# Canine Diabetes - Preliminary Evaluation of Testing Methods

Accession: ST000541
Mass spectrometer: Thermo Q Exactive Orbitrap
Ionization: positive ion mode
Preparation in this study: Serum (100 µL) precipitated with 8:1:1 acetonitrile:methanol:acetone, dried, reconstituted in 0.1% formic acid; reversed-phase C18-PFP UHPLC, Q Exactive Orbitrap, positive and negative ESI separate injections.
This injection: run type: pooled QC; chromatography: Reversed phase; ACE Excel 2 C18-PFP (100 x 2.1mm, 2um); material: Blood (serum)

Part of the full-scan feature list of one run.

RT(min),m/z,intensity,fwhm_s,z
0.92,120.024,3.6e5,13,-
0.92,459.067,3.1e5,2,-
0.92,86.060,3.0e5,4,-
0.92,90.091,2.6e5,2,-
0.92,179.048,4.4e5,2,-
0.92,86.071,3.4e5,2,-
0.92,344.012,2.9e5,6,-
0.92,213.123,2.4e5,2,-
0.92,237.180,2.1e5,2,-
0.92,299.159,4.6e5,2,-
0.93,184.060,2.7e5,3,-
0.93,251.113,2.3e5,2,-
0.93,123.594,2.2e5,2,-
0.93,323.216,8.4e5,2,1
0.93,81.521,6.8e5,6,-
0.93,609.145,4.4e5,2,1
0.94,347.015,1.1e6,7,1
0.94,173.092,1.1e6,3,-
0.94,406.156,6.8e5,1,-
0.94,174.012,4.1e5,5,-
0.94,89.034,3.0e5,11,-
0.94,102.091,2.7e5,3,-
0.94,184.094,5.2e5,3,-
0.94,357.006,4.9e5,2,1
0.94,163.109,1.2e6,2,-
0.94,146.081,3.6e5,3,-
0.94,639.102,2.6e5,2,1
0.94,355.011,7.6e5,2,-
0.95,359.007,3.5e5,2,-
0.95,108.536,3.0e5,9,-
0.95,331.043,1.7e6,9,1
0.95,160.060,1.6e6,3,1
0.95,638.098,4.5e5,3,-
0.95,247.092,3.8e5,5,-
0.95,623.134,3.6e5,2,1
0.95,162.327,2.6e5,1,-
0.95,186.539,2.4e5,4,-
0.95,83.060,1.8e6,30,-
0.95,134.045,5.3e5,10,-
0.96,157.061,1.6e6,2,1
0.96,127.050,3.2e5,2,-
0.96,88.039,2.9e5,2,-
0.96,132.065,7.9e5,3,-
0.96,168.032,3.1e5,4,-
0.97,153.021,8.8e5,3,-
0.97,123.011,3.5e5,3,-
0.97,219.097,2.7e5,2,-
0.98,132.102,2.6e5,2,-
0.98,143.081,1.4e6,2,-
0.98,118.526,2.8e5,4,-
0.98,88.039,2.3e5,2,-
0.98,148.097,5.0e5,5,-
0.98,184.071,4.8e5,2,-
0.98,111.039,3.0e5,8,-
0.99,305.206,4.9e5,2,1
0.99,109.520,4.5e5,3,-
0.99,257.160,7.0e5,2,1
0.99,103.039,9.7e5,3,1
0.99,204.043,7.9e5,2,1
0.99,185.042,4.4e5,2,-
0.99,151.039,4.0e5,2,-
0.99,130.526,3.8e5,2,-
0.99,142.034,2.8e5,2,-
0.99,273.202,2.5e5,2,-
0.99,85.028,2.2e5,9,-
1.00,139.531,5.1e5,2,-
1.00,192.032,7.7e5,4,1
1.01,185.030,4.8e5,2,-
1.01,115.075,3.3e5,84,-
1.01,203.041,2.6e5,2,-
1.01,182.057,4.8e5,5,-
1.01,122.019,4.2e5,14,-
1.02,120.981,3.6e5,13,-
1.02,309.178,3.1e5,2,-
1.02,162.007,2.4e5,9,-
1.02,167.013,4.8e5,13,-
1.02,158.961,2.5e5,5,-
1.02,84.080,2.4e5,3,-
1.03,146.538,2.9e5,2,-
1.03,212.112,2.5e5,3,-
1.03,130.050,5.8e5,5,-
1.03,150.014,3.7e5,13,-
1.03,100.033,3.7e5,7,-
1.03,229.129,7.8e5,2,1
1.03,84.960,7.6e5,14,-
1.03,81.521,4.8e5,3,-
1.03,158.003,3.9e5,13,-
1.03,354.011,3.4e5,3,-
1.04,128.019,3.8e5,13,-
1.04,261.180,3.3e5,2,-
1.05,189.123,4.6e5,2,1
1.05,116.510,2.4e5,2,-
1.05,232.128,2.2e5,2,-
1.05,173.165,4.6e5,2,1
1.05,188.091,4.5e5,2,-
1.05,125.515,2.5e5,2,-
1.06,146.044,6.1e5,3,1
1.06,229.118,5.9e5,2,1
1.06,244.128,2.3e5,2,-
1.06,128.034,2.2e5,3,-
1.06,143.081,7.2e5,3,-
1.06,134.023,3.3e5,2,-
1.06,190.107,2.9e5,2,-
1.06,145.035,2.7e5,6,-
1.07,148.060,1.5e6,2,1
1.07,106.050,3.5e5,2,-
1.07,117.044,5.0e5,2,-
1.07,114.044,1.7e6,2,1
1.08,179.022,1.4e6,2,-
1.08,226.118,7.8e5,2,1
1.08,105.536,6.9e5,2,-
1.08,197.076,6.4e5,2,-
1.08,237.089,2.6e5,2,-
1.08,176.984,1.2e6,3,1
1.08,237.064,9.2e5,2,1
1.08,107.020,8.2e5,2,-
1.08,178.053,7.2e5,3,1
1.08,125.552,7.2e5,2,-
1.08,167.029,5.1e5,3,-
1.08,193.028,4.3e5,3,-
1.08,220.049,4.2e5,3,-
1.08,108.540,4.1e5,2,-
1.08,134.059,3.1e5,2,-
1.08,139.034,2.4e5,3,-
1.08,97.032,2.3e5,2,-
1.08,223.075,2.3e5,2,-
1.08,87.525,1.5e6,3,-
1.08,96.033,1.0e6,1,-
1.08,98.512,9.8e5,2,-
1.08,198.087,9.4e5,2,1
1.08,105.540,4.8e5,2,-
1.08,126.066,4.1e5,2,-
1.08,246.108,3.4e5,3,-
1.08,177.070,3.3e5,2,-
1.08,204.052,2.4e5,2,2
1.09,175.071,5.4e5,2,-
1.09,99.033,1.5e6,3,-
1.09,230.095,6.7e5,2,-
1.09,78.520,3.6e5,3,-
1.09,218.011,2.4e5,3,-
1.09,292.149,2.3e5,2,-
1.10,249.107,5.0e5,2,-
1.10,246.090,4.1e5,2,-
1.10,202.038,7.6e5,4,-
1.10,114.091,2.1e5,1,-
1.10,73.078,2.8e5,2,-
1.10,160.042,2.2e5,2,-
1.10,131.118,1.1e6,2,-
1.10,463.088,4.6e5,3,-
1.10,319.117,2.6e5,2,-
1.10,390.190,2.1e5,1,-
1.11,146.092,3.4e5,2,-
1.11,92.522,2.4e5,1,-
1.11,235.165,4.5e5,2,-
1.11,448.123,4.3e5,2,1
1.11,162.050,3.4e5,4,-
1.11,174.112,2.6e5,2,-
1.11,140.068,1.8e6,3,-
1.12,81.521,7.9e5,3,-
1.12,87.044,3.7e5,4,-
1.12,129.066,2.9e5,9,-
1.12,189.123,4.9e5,2,-
1.12,231.133,2.3e5,2,-
1.12,191.102,2.2e5,4,-
1.12,166.528,3.0e5,4,-
1.13,109.521,4.0e5,2,-
1.14,118.122,1.1e6,1,-
1.14,118.220,3.8e5,2,-
1.14,204.043,2.6e5,3,-
1.14,298.131,1.3e6,2,1
1.14,70.013,8.5e5,6,-
1.14,158.003,3.6e5,4,-
1.15,132.065,1.7e6,2,1
1.15,131.081,1.0e6,8,1
1.15,128.019,3.2e5,4,1
1.15,120.023,3.0e5,4,-
1.15,226.110,2.4e5,2,-
1.15,122.019,4.0e5,4,-
1.15,129.102,3.7e5,2,-
1.15,150.014,3.1e5,3,-
1.15,293.236,2.6e5,3,-
1.15,174.012,2.2e5,3,2
1.16,159.076,6.0e5,6,-
1.16,203.102,2.6e5,4,-
1.16,187.071,1.4e6,9,-
1.16,111.039,2.4e5,3,-
1.16,108.536,2.4e5,2,-
1.16,97.028,2.6e5,3,-
1.16,198.087,2.2e5,2,-
1.17,104.071,8.2e5,2,1
1.17,79.021,4.1e5,2,-
1.17,176.103,8.4e5,2,-
1.18,98.512,3.6e5,1,-
1.18,162.007,2.5e5,5,-
1.18,190.090,4.4e5,9,-
1.18,193.002,1.7e6,5,-
1.18,173.092,1.3e6,2,1
1.18,292.965,2.9e5,6,-
1.18,117.025,2.9e5,4,-
1.18,246.108,2.7e5,2,-
